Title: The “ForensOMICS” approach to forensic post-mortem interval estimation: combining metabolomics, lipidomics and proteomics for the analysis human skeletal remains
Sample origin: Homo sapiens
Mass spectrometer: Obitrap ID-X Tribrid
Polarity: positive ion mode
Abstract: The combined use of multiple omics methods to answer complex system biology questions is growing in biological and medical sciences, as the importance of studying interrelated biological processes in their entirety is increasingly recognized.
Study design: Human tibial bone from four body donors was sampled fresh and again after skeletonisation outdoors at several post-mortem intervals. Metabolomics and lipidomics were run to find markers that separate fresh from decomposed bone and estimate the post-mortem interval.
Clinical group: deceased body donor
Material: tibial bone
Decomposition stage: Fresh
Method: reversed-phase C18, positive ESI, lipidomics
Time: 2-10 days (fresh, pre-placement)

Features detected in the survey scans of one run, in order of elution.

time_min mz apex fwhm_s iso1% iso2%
8.00 771.6398 7.0e5 5 - -
8.00 578.4151 5.1e5 21 - -
8.00 759.5243 4.2e5 7 - -
8.00 945.6531 3.6e5 12 - -
8.00 910.2387 3.6e5 5 - -
8.01 746.6076 2.5e6 6 - -
8.01 826.6774 1.3e6 9 - -
8.01 778.6208 8.8e5 9 - -
8.01 698.5578 6.7e5 5 - -
8.01 732.4964 6.5e5 8 - -
8.01 983.6992 5.5e5 12 70 -
8.01 932.7181 4.1e5 40 70 -
8.01 1052.8712 3.8e5 7 - -
8.01 748.6120 3.8e5 14 - -
8.01 662.5738 1.4e6 6 50 17
8.01 636.7819 5.1e5 11 - -
8.01 710.5566 4.5e5 5 - -
8.02 1024.8364 4.6e5 16 - -
8.02 438.3442 3.8e5 6 - -
8.03 683.0007 5.6e5 5 - -
8.04 799.6518 5.4e5 8 - -
8.04 563.7390 5.2e5 22 - -
8.04 562.5186 3.8e5 4 - -
8.04 638.9748 3.8e5 21 - -
8.05 772.6188 1.0e6 18 - -
8.06 942.7099 1.0e6 9 - -
8.06 582.5949 8.8e5 5 46 -
8.06 712.6093 6.8e5 10 - -
8.06 827.6804 5.3e5 11 - -
8.07 537.5370 1.3e6 5 35 -
8.07 658.5426 4.1e5 6 - -
8.08 804.6367 1.2e6 7 49 -
8.08 853.6971 6.6e5 12 - -
8.09 832.6685 6.2e5 11 - -
8.10 519.3787 3.9e5 7 - -
8.11 865.6971 8.7e5 8 57 -
8.12 892.7242 1.1e6 19 - -
8.12 890.7092 9.7e5 35 - -
8.12 738.5908 5.5e5 7 - -
8.12 788.6428 5.2e5 8 54 -
8.12 934.8004 4.1e5 5 - -
8.12 848.2740 4.1e5 4 67 69
8.12 640.5364 3.8e5 16 - -
8.12 833.6715 3.8e5 8 - -
8.12 943.7153 3.7e5 14 - -
8.13 660.5581 5.8e5 7 48 -
8.13 673.4960 4.4e5 22 - -
8.14 684.5606 6.9e5 6 - -
8.14 954.7553 4.4e5 7 - -
8.14 549.0636 3.6e5 18 - -
8.15 378.3596 6.7e5 28 - -
8.15 524.3764 5.2e5 25 - -
8.15 364.3435 4.1e5 18 - -
8.16 724.5743 8.9e5 6 50 -
8.16 776.6414 5.2e5 20 - -
8.17 710.5949 1.4e6 14 - -
8.17 736.5745 4.9e5 5 - -
8.17 583.0771 4.5e5 19 - -
8.17 452.3235 4.0e5 34 - -
8.18 534.5260 2.2e6 5 35 -
8.18 925.7118 2.2e6 18 44 -
8.18 738.6260 1.6e6 12 44 13
8.18 1146.3285 1.2e6 4 105 107
8.18 574.5184 4.2e5 4 - -
8.18 796.6294 3.8e5 26 - -
8.19 750.5897 1.2e6 5 55 -
8.19 842.6724 6.7e5 18 58 -
8.19 1175.3603 6.5e5 4 85 48
8.19 711.5984 5.3e5 19 - -
8.19 622.5422 5.2e5 7 - -
8.19 812.6591 4.3e5 16 - -
8.19 568.7363 4.1e5 16 - -
8.19 779.6241 3.9e5 11 - -
8.19 726.5887 3.7e5 7 - -
8.21 762.6025 2.9e6 6 48 15
8.21 597.7528 3.8e5 17 85 -
8.24 933.7957 1.4e6 7 - -
8.24 851.7145 1.1e6 10 - -
8.24 810.6465 1.1e6 18 53 -
8.24 539.0513 6.4e5 3 - -
8.24 1009.7442 5.2e5 7 - -
8.24 519.3783 4.8e5 10 - -
8.24 554.0610 4.0e5 15 - -
8.24 828.6592 3.9e5 6 - -
8.24 824.6973 3.9e5 10 - -
8.24 524.7103 3.8e5 7 - -
8.25 752.6040 1.0e6 7 - -
8.25 840.6573 4.4e5 12 78 -
8.25 464.3751 4.3e5 8 - -
8.26 923.6958 1.1e6 16 - -
8.26 876.6622 5.5e5 25 - -
8.26 1002.7606 4.2e5 44 - -
8.27 919.7441 2.5e6 21 - -
8.27 764.6413 2.5e6 9 55 14
8.27 736.6106 2.0e6 16 47 -
8.27 935.7347 1.4e6 20 - -
8.27 422.3857 9.4e5 19 - -
8.27 563.0705 7.3e5 3 - -
8.27 901.6278 6.2e5 28 - -
8.27 814.6414 5.9e5 13 - -
